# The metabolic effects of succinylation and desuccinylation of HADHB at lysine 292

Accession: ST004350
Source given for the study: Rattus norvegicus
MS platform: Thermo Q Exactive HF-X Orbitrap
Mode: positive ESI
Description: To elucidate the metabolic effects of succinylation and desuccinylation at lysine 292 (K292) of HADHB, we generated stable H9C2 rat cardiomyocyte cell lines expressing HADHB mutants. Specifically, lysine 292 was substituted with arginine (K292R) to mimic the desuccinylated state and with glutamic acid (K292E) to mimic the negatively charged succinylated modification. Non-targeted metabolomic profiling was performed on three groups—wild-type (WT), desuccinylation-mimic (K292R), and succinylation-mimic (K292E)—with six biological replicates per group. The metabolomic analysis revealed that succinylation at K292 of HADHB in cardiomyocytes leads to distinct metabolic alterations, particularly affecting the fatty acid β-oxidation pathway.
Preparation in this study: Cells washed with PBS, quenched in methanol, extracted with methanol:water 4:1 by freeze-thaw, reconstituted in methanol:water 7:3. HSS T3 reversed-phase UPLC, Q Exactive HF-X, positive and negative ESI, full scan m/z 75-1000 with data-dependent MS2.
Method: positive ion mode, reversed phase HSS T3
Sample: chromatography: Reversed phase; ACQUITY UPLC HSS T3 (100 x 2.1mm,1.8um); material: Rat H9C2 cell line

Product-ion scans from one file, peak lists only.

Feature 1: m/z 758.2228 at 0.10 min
73.0474: 73
91.0580: 89
97.0292: 14
136.0622: 28
149.0456: 40
167.0537: 59
221.0838: 19
225.0427: 35
239.0957: 21
281.0490: 20
285.0103: 16
299.0643: 100
301.0273: 32
324.9866: 16
344.9772: 28
359.0252: 45
472.2340: 13
655.0855: 13

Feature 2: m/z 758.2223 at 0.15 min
73.0478: 78
91.0576: 100
136.0622: 46
149.0456: 47
167.0551: 70
225.0427: 45
281.0490: 18
283.0321: 20
299.0635: 99
301.0217: 36
344.9772: 50
355.0709: 22
359.0252: 57
406.4487: 15
727.3588: 17

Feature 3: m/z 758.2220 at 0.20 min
73.0475: 80
91.0578: 96
136.0622: 30
149.0456: 26
167.0563: 67
221.0838: 14
225.0427: 36
239.0957: 32
281.0541: 30
283.0321: 17
285.0103: 20
286.1709: 14
299.0623: 100
300.0597: 18
301.0385: 45
344.9772: 18
359.0325: 39
594.6417: 13

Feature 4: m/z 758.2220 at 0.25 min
61.0858: 12
73.0478: 91
91.0580: 99
136.0622: 30
149.0456: 49
167.0546: 80
221.0838: 18
223.8658: 13
225.0427: 36
239.0957: 29
281.0490: 35
285.0103: 31
299.0641: 100
301.0217: 25
301.0497: 18
344.9772: 27
355.0709: 14
359.0252: 53

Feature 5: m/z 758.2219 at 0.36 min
73.0476: 81
91.0580: 93
119.8939: 14
131.9024: 14
136.0622: 25
149.0436: 51
167.0545: 49
175.1461: 14
225.0427: 48
239.0957: 15
259.9906: 14
281.0490: 18
285.0103: 20
299.0631: 100
300.0652: 17
301.0385: 45
344.9772: 31
359.0252: 39

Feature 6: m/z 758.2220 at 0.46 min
73.0475: 100
91.0579: 98
136.0622: 36
149.0456: 41
167.0551: 75
225.0427: 23
239.0957: 25
281.0490: 25
283.0321: 23
285.0103: 24
299.0628: 96
300.0597: 20
301.0273: 50
344.9772: 29
359.0252: 46
605.2099: 18

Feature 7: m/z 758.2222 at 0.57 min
73.0474: 96
91.0578: 86
136.0622: 20
138.0551: 15
149.0436: 43
167.0545: 70
221.0873: 15
225.0427: 47
239.0957: 25
281.0541: 29
299.0629: 100
300.0597: 20
301.0329: 49
321.9390: 15
343.0047: 16
344.9772: 26
359.0252: 28
618.2184: 17

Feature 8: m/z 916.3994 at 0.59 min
84.0817: 56
94.9287: 33
100.0766: 40
103.0226: 31
129.1018: 100
208.9718: 31
234.0647: 30
301.0161: 58
301.0497: 63
313.2573: 31
592.2981: 82
775.4881: 39

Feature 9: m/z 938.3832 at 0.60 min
104.9927: 100
186.9943: 59
191.0765: 25
250.7829: 11
268.9982: 41
301.0161: 22
301.0553: 23
357.1340: 13
360.2626: 11
467.2178: 16
520.0071: 11
606.0098: 12
620.1536: 14

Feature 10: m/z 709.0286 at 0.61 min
104.9924: 75
132.9872: 4
134.0188: 4
135.0035: 100
186.9125: 4
186.9948: 43
217.0052: 5
217.0804: 11
268.9129: 4
268.9983: 21
299.0080: 25
328.9277: 3

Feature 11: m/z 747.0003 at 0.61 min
80.9483: 5
104.9923: 100
132.9872: 3
172.9792: 4
186.9947: 75
191.0765: 4
244.9562: 4
254.9823: 9
268.9979: 39
294.8935: 4
301.0329: 5

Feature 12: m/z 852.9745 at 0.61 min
104.9924: 100
186.9945: 69
268.9974: 37
278.9557: 10
360.8727: 4

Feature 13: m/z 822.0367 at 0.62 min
82.9454: 4
104.9923: 100
105.9962: 5
164.9218: 4
186.9947: 48
187.9981: 4
191.0764: 7
228.9824: 4
246.9228: 5
246.9520: 4
247.0017: 21
248.0045: 17
248.9435: 6
249.0006: 7
268.9979: 25
270.0002: 5
329.0040: 11
330.0063: 10

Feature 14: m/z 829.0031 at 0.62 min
104.9925: 100
186.9950: 85
191.0765: 4
254.9826: 8
268.9985: 61
301.0217: 3

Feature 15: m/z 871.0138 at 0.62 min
64.9783: 5
80.9483: 5
104.9924: 100
132.9872: 65
134.0188: 6
184.8882: 6
186.9947: 83
191.0765: 5
228.9824: 5
244.9520: 11
266.8935: 5
268.9129: 4
268.9977: 54
296.9930: 24
301.0105: 4
351.0049: 3
433.0087: 4

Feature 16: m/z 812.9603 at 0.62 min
62.9827: 5
64.9783: 19
80.9483: 6
104.9923: 100
128.9539: 9
134.8219: 5
156.9492: 17
177.0602: 13
186.9948: 59
187.9981: 5
191.0765: 21
202.9687: 5
228.9824: 11
238.9490: 6
268.9973: 32
270.0050: 6
301.0441: 14
320.9491: 15

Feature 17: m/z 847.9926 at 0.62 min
104.9925: 35
186.9947: 23
191.0764: 100
192.0789: 7
268.9981: 16
273.0787: 7
355.0845: 11

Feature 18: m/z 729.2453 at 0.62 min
78.9591: 8
104.9923: 100
105.9962: 4
120.9664: 11
177.0603: 9
186.9947: 66
187.9981: 6
191.0766: 7
202.9686: 11
253.9461: 4
268.9129: 4
268.9974: 42
269.9994: 7
274.0121: 10
284.9727: 9
301.0385: 5
319.1727: 4
335.9481: 4

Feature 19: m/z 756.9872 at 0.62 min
96.9225: 5
104.9925: 100
120.9664: 7
177.0606: 32
182.8939: 9
186.9950: 62
191.0765: 10
202.9687: 7
244.9562: 6
264.8968: 8
264.9708: 3
268.9983: 40
284.9742: 6
301.0273: 7
328.9277: 5
341.0694: 5
346.8974: 6
507.6793: 4

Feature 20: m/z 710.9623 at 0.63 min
104.9923: 100
120.9662: 9
135.0034: 49
136.0062: 9
136.9404: 26
177.0602: 4
186.9947: 54
191.0760: 20
202.9684: 12
217.0807: 8
218.9433: 8
219.0825: 7
268.9981: 22
284.9742: 8
299.0078: 7
301.0385: 7
301.2121: 23
383.2161: 5

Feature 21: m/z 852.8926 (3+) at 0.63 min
186.9951: 96
187.9979: 4
191.0772: 5
202.9690: 4
268.9986: 100
270.0009: 7
278.9519: 15
284.9739: 6
360.8777: 3
360.9540: 9
433.0004: 7

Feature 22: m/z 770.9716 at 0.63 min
104.9923: 100
186.9946: 70
191.0767: 5
268.9978: 37
278.9518: 10

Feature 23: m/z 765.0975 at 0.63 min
104.9924: 14
186.9948: 9
191.0764: 100
192.0787: 3
268.9975: 6
273.0791: 7
355.0849: 12

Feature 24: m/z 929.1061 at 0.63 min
104.9925: 22
186.9949: 20
191.0764: 100
192.0787: 4
268.9980: 17
273.0791: 8
355.0849: 23

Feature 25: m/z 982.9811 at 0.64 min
80.9481: 13
104.9925: 94
120.9663: 8
135.0035: 4
136.9404: 3
186.9949: 93
187.9981: 4
191.0762: 6
202.9689: 11
244.9527: 34
268.9983: 100
269.9993: 5
284.9732: 14
301.0441: 3
351.0046: 4
408.9577: 6
432.9993: 6

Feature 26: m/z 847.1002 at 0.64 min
104.9925: 18
186.9948: 13
191.0764: 100
192.0789: 4
268.9980: 10
273.0788: 7
355.0849: 14

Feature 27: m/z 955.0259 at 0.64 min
104.9924: 100
105.9962: 3
135.0034: 38
186.9946: 90
187.9980: 4
191.0762: 5
217.0806: 8
244.9557: 5
246.9520: 3
247.0054: 10
268.9974: 78
269.9990: 5
299.0075: 18
329.0095: 7
433.0064: 5

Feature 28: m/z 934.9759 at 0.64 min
104.9924: 100
105.9964: 3
120.9661: 5
186.9948: 93
187.9982: 5
191.0765: 11
202.9684: 6
268.9983: 71
270.0011: 6
278.9516: 6
284.9739: 7
286.9723: 4
432.9988: 3

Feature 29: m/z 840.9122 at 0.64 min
104.9922: 64
120.9664: 4
177.0602: 5
184.8878: 100
186.9946: 42
191.0765: 6
202.9345: 4
202.9686: 6
247.0062: 3
266.8932: 93
266.9263: 7
267.8933: 7
268.9974: 31
284.9380: 6
301.0385: 5
348.8958: 58
349.8992: 3
430.8952: 13

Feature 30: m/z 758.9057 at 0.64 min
104.9924: 50
120.9664: 3
177.0602: 3
184.8881: 100
185.8880: 5
186.9949: 32
191.0765: 6
202.9345: 4
202.9686: 4
247.0062: 3
266.8935: 88
266.9263: 5
267.8933: 4
268.9984: 15
284.9380: 4
301.0273: 5
348.8962: 49
430.8981: 6

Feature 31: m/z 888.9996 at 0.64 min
64.9777: 3
104.9921: 100
120.9664: 3
135.0036: 8
150.9765: 6
177.0602: 5
186.9944: 82
191.0758: 17
202.9687: 4
268.9976: 66
278.9517: 4
284.9742: 3
299.0078: 3
301.0497: 4
433.0087: 4

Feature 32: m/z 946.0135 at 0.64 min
104.9926: 100
120.9664: 4
177.0602: 6
186.9950: 93
187.9981: 4
191.0765: 53
202.9687: 5
206.9884: 4
207.0495: 27
228.9825: 53
268.9985: 81
270.0003: 6
301.0161: 6
301.0497: 5
355.0780: 9
392.9905: 12
432.9990: 4
474.9891: 5

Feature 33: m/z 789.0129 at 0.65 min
64.9783: 7
80.9483: 5
104.9923: 100
132.9870: 59
134.0188: 8
186.9947: 75
214.9911: 3
228.9824: 6
244.9528: 11
266.9263: 4
268.9976: 49
284.9380: 4
296.9908: 18
301.0553: 4

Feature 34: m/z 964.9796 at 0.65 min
104.9924: 86
186.9948: 100
268.9980: 99
350.9980: 5
432.9993: 13
515.0029: 3

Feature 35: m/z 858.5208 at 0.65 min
104.9924: 94
120.9664: 54
135.0034: 6
186.9948: 100
202.9687: 87
268.9983: 88
284.9741: 95
366.9765: 3

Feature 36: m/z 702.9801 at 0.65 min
104.9922: 42
120.9664: 4
128.9538: 100
135.0036: 4
136.9405: 7
177.0627: 8
186.9948: 28
191.0759: 21
202.9687: 5
268.9988: 17
284.9742: 3
292.9609: 16
301.0217: 6
419.7318: 3
473.0172: 4
585.6997: 3

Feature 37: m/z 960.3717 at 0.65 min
104.9922: 100
105.9962: 4
177.0599: 33
186.9944: 98
187.9979: 7
191.0755: 14
240.0351: 5
254.9832: 4
259.0660: 5
268.9976: 94
269.9997: 11
304.0253: 7
341.0699: 9
351.0049: 4
433.0085: 9

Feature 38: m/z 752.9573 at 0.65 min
80.9483: 3
96.9225: 17
104.9925: 100
120.9664: 8
177.0603: 86
178.0641: 31
186.9949: 77
191.0765: 19
202.9687: 6
244.9520: 4
259.0615: 9
260.9292: 8
268.9986: 55
284.9690: 4
301.0161: 3
301.0497: 3
341.0694: 8
342.0656: 7

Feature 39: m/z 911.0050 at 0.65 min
104.9924: 100
172.9791: 5
186.9948: 99
254.9833: 13
268.9983: 93
270.0011: 4
301.0329: 3
433.0093: 3

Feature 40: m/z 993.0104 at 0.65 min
104.9924: 86
172.9792: 4
186.9948: 100
254.9838: 12
268.9983: 99
270.0013: 4
350.9984: 4
432.9998: 7

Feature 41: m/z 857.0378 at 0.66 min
104.9929: 100
118.9710: 4
119.0090: 9
132.9881: 5
135.0025: 5
186.9964: 80
191.0758: 6
200.0412: 15
200.8650: 4
201.0106: 15
222.0240: 5
240.0338: 10
268.9966: 62
282.8686: 4
283.0133: 20
304.0248: 18

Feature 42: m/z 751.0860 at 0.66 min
104.9924: 33
164.9193: 4
177.0602: 100
186.9948: 18
191.0766: 6
246.9234: 6
259.0658: 8
268.9981: 10
328.9275: 5
341.0692: 15

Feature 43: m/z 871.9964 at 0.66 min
104.9924: 100
132.9870: 11
134.0187: 5
135.0034: 26
164.9210: 7
186.9946: 78
217.0804: 4
244.9567: 7
246.9225: 12
247.0050: 3
268.9973: 61
296.9926: 4
299.0072: 10
328.9263: 11
410.9262: 4
433.0087: 3
492.9290: 3

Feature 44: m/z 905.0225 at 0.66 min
64.9783: 11
104.9923: 100
105.9962: 4
164.9187: 12
166.9159: 7
186.9946: 58
191.0766: 12
228.9819: 16
246.9226: 13
247.0009: 6
248.0050: 8
248.9204: 15
249.0004: 12
268.9978: 38
328.9270: 8
329.0045: 5
330.9207: 10
331.0052: 9

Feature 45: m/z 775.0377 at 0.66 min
104.9926: 100
118.9719: 4
119.0082: 10
132.9872: 4
135.0023: 4
186.9951: 70
191.0767: 5
200.0397: 20
200.8627: 5
201.0120: 15
222.0219: 5
240.0320: 9
268.9988: 41
283.0102: 13
288.8626: 5
304.0268: 19

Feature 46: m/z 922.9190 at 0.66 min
104.9924: 100
120.9666: 8
164.9181: 11
177.0598: 6
184.8880: 32
186.9948: 65
191.0763: 12
202.9684: 10
246.9228: 25
262.8984: 6
266.8936: 37
268.9981: 38
284.9742: 8
288.8603: 7
328.9272: 22
348.8960: 29
410.9259: 7
492.9295: 7

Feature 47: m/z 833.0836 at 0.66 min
104.9924: 100
105.9962: 4
164.9190: 21
177.0602: 86
186.9948: 57
187.9973: 5
191.0765: 12
246.9230: 40
248.9207: 5
259.0660: 10
268.9980: 25
288.8611: 4
328.9277: 31
329.9301: 4
330.9202: 4
341.0694: 18
410.9281: 10
492.9302: 6

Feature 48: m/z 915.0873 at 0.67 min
104.9924: 100
105.9962: 5
164.9209: 17
177.0599: 67
186.9945: 64
187.9979: 6
191.0761: 12
246.9223: 37
248.9201: 4
259.0654: 7
268.9973: 39
269.9996: 4
328.9264: 29
329.9284: 5
341.0682: 18
410.9255: 11
492.9254: 8
574.9395: 4

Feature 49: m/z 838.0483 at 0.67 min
104.9922: 100
164.9196: 18
164.9309: 13
177.0599: 54
180.8942: 42
182.8931: 15
186.9121: 13
186.9945: 58
191.0760: 15
246.9222: 16
262.8990: 30
264.8954: 13
266.8800: 10
268.9973: 36
288.8605: 51
328.9274: 13
344.9001: 14
390.8067: 21

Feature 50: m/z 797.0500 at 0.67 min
104.9925: 100
164.9196: 17
164.9309: 9
177.0602: 46
186.9127: 13
186.9950: 55
191.0765: 10
246.9229: 21
266.8795: 7
268.9131: 9
268.9978: 27
288.8610: 49
301.0441: 6
306.8633: 6
328.9264: 8
350.9202: 7
370.8556: 6
390.8099: 14

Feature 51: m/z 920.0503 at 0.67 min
104.9923: 100
164.9196: 14
177.0600: 41
180.8946: 26
182.8931: 9
186.9120: 13
186.9946: 57
191.0757: 13
246.9226: 18
262.8991: 22
264.8958: 10
268.9980: 35
288.8605: 81
328.8450: 11
328.9282: 11
344.9010: 13
390.8083: 41
430.8008: 18

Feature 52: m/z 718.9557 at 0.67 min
104.9923: 100
164.9322: 5
186.9122: 11
186.9947: 54
268.9128: 28
268.9980: 27
288.8607: 6
350.8409: 5
350.9200: 23
368.8474: 4
432.8344: 3
432.9215: 4
514.9271: 5

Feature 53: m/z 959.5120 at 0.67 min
104.9925: 100
120.9664: 3
156.0140: 3
164.9320: 7
177.0602: 7
186.9125: 7
186.9948: 59
191.0763: 15
268.9142: 11
268.9983: 33
288.8604: 12
301.0329: 4
350.8382: 8
350.9200: 10
390.8102: 8
514.9273: 4

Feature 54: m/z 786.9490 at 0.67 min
104.9923: 100
120.9664: 6
156.0140: 5
164.9331: 11
177.0598: 16
186.9119: 20
186.9946: 36
191.0767: 9
268.8750: 7
268.9129: 7
268.9979: 10
286.9886: 5
288.8615: 10
301.0441: 7
328.8445: 8
350.8360: 28
430.8021: 7
470.7942: 8

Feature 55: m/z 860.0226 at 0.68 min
104.9923: 46
164.9309: 100
186.9123: 55
186.9946: 19
202.9685: 13
206.9404: 14
266.8792: 70
268.9126: 30
268.9987: 13
284.8914: 19
288.8606: 63
350.8357: 29
350.9189: 16
368.0122: 16
470.7952: 17
492.9393: 20
510.7880: 19
514.9160: 25

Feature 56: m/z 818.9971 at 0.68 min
104.9925: 68
164.9314: 94
178.9800: 21
186.9126: 100
186.9949: 26
206.9401: 18
228.9229: 28
266.8797: 35
268.9121: 30
286.9889: 14
288.8607: 84
310.9246: 16
348.9662: 13
350.8356: 45
350.9171: 19
368.8483: 15
432.7907: 18
483.7675: 16

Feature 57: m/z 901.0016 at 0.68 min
104.9925: 74
142.9475: 14
156.0144: 17
164.9320: 64
178.9802: 26
186.9125: 100
186.9952: 17
191.0771: 19
228.9224: 15
266.8795: 14
268.9127: 24
288.8612: 75
350.8365: 38
350.9189: 15
432.7944: 33
470.7961: 16
483.7653: 20
550.7636: 15

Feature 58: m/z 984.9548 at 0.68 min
104.9925: 16
164.9173: 11
186.9121: 12
246.9226: 18
328.8442: 28
328.9261: 19
350.8354: 100
368.8474: 50
410.8471: 17
421.7967: 12
432.7863: 24
432.8346: 39
450.8466: 29
492.8468: 9
514.7517: 16
514.8395: 56
532.7631: 14
596.8506: 34

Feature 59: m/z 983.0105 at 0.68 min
104.9925: 84
164.9312: 75
178.9798: 32
186.9122: 100
191.0758: 27
288.8609: 62
350.8352: 28
430.8033: 23
432.7921: 28
470.7928: 24
483.7639: 25
514.7493: 33
532.7521: 40
554.7250: 38
561.7625: 30
596.7056: 23
605.7166: 22
634.6957: 27

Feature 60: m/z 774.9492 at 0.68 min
104.9925: 12
124.9374: 9
142.9470: 22
164.9309: 100
186.9121: 44
199.9905: 10
266.8788: 39
268.9124: 8
286.9879: 10
288.8607: 27
328.8425: 11
350.8347: 57
368.8429: 27
408.7906: 12
452.7820: 10
470.7944: 52
492.9398: 9
514.7473: 8

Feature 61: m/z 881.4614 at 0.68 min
104.9923: 9
186.9122: 25
328.8444: 33
350.8355: 100
368.8476: 74
410.8473: 18
432.7863: 17
432.8346: 37
450.8469: 29
470.7943: 26
492.7763: 22
510.7892: 32
514.7517: 33
514.8395: 45
532.7645: 50
574.7787: 20
596.7460: 12
614.7706: 18

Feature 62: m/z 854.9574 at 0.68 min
62.9827: 11
104.9924: 8
124.9379: 5
142.9489: 10
156.0140: 5
164.9311: 100
186.9122: 61
204.9228: 6
286.9938: 5
288.8597: 30
301.0161: 5
301.0553: 5
350.8375: 12
363.9164: 6
368.8475: 10
390.8085: 8
470.7917: 12
554.7269: 11

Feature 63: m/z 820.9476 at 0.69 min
104.9925: 4
164.9328: 13
186.9122: 20
246.9231: 8
268.9131: 18
288.8602: 6
328.8413: 10
328.9251: 5
350.8354: 100
350.9137: 11
368.8475: 69
410.8456: 5
432.8374: 46
450.8465: 24
470.7936: 6
514.8408: 37
532.7630: 7

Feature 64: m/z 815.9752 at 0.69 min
80.9486: 8
124.9375: 7
142.9473: 11
164.9310: 100
186.9124: 34
206.9397: 8
244.8951: 7
266.8792: 52
288.8610: 12
308.8863: 10
350.8351: 15
368.0145: 8
368.8322: 12
432.7952: 22
470.7945: 14
492.9436: 10
514.7524: 28
554.7267: 7

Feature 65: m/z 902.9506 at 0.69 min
80.9482: 16
104.9921: 8
142.9472: 7
164.9311: 74
186.9116: 35
246.9217: 8
268.9174: 21
328.8401: 14
350.8350: 100
350.9137: 15
368.8464: 78
410.8471: 8
432.8361: 55
450.8452: 35
470.7929: 8
514.8379: 69
532.7634: 12
596.8438: 16

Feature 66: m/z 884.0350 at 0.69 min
62.9821: 8
80.9485: 37
82.9454: 9
142.9475: 14
164.9313: 100
186.9125: 60
288.8604: 20
350.8363: 13
368.8475: 8
390.8085: 12
430.8024: 26
432.7960: 8
470.7949: 28
532.7489: 40
554.7281: 37
590.7537: 12
634.6972: 32
652.6982: 8

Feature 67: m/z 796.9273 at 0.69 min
80.9484: 15
96.9225: 9
104.9924: 13
164.9314: 47
186.9123: 39
244.8700: 14
246.8686: 10
268.9129: 28
288.8607: 23
326.8754: 10
350.8354: 100
350.9138: 13
368.8476: 72
408.7899: 48
432.8446: 19
450.8473: 11
490.7997: 34
514.8395: 8

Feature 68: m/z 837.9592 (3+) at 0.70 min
288.8606: 40
390.8088: 65
432.7944: 46
470.7955: 77
514.7524: 48
554.7266: 100
594.7208: 60
612.7296: 78
616.7034: 60
628.7137: 47
634.7124: 79
667.6847: 59
687.6794: 47
696.6738: 45
705.6803: 52
718.6581: 47
738.6517: 38
1330.3636: 44

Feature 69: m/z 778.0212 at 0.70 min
80.9482: 100
82.9453: 31
96.9224: 36
98.9193: 13
112.8958: 13
164.9306: 47
186.9122: 20
288.8600: 18
328.8505: 19
350.8344: 20
368.8470: 12
430.8005: 13
452.7841: 8
470.7943: 47
486.7618: 10
528.7484: 8
554.7250: 20
612.7283: 8

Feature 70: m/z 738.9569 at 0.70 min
80.9483: 96
82.9453: 30
96.9225: 27
164.9310: 22
186.9120: 27
244.8694: 28
246.8682: 15
288.8603: 24
328.8502: 91
350.8349: 40
368.8470: 29
386.8086: 49
430.8020: 33
444.7721: 20
446.7638: 14
452.7828: 13
470.7944: 100
528.7479: 33

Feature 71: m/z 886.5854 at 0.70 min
80.9484: 100
82.9454: 33
96.9225: 35
98.9196: 12
112.8959: 12
114.8940: 5
164.9314: 7
186.9129: 8
244.8696: 17
288.8600: 4
302.8300: 12
326.8752: 4
328.8503: 10
350.8340: 5
386.8099: 7
470.7960: 13
554.7269: 10
634.7133: 6

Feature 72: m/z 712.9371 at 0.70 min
80.9483: 85
82.9453: 28
96.9225: 13
104.9924: 8
164.9309: 10
186.9123: 33
244.8697: 100
246.8685: 21
288.8606: 23
302.8294: 56
304.8247: 29
306.8689: 13
328.8509: 58
360.7837: 9
364.8274: 11
386.8091: 42
444.7729: 25
502.7313: 10

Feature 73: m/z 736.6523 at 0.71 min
80.9482: 100
82.9453: 33
96.9224: 23
104.9923: 15
186.9120: 29
220.9107: 16
244.8694: 94
244.9512: 11
246.8682: 28
288.8607: 16
302.8290: 51
304.8243: 36
326.8743: 12
328.8498: 64
350.8344: 11
386.8079: 42
408.7888: 11
444.7722: 26

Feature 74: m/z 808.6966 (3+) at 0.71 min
198.8629: 18
244.8696: 77
246.8683: 24
256.8200: 31
258.8199: 21
302.8292: 100
304.8249: 82
328.8495: 19
360.7912: 23
362.7861: 32
386.8086: 46
420.7397: 24
444.7721: 38
478.7002: 41
480.6931: 31
502.7298: 33
538.6556: 18
634.7141: 26
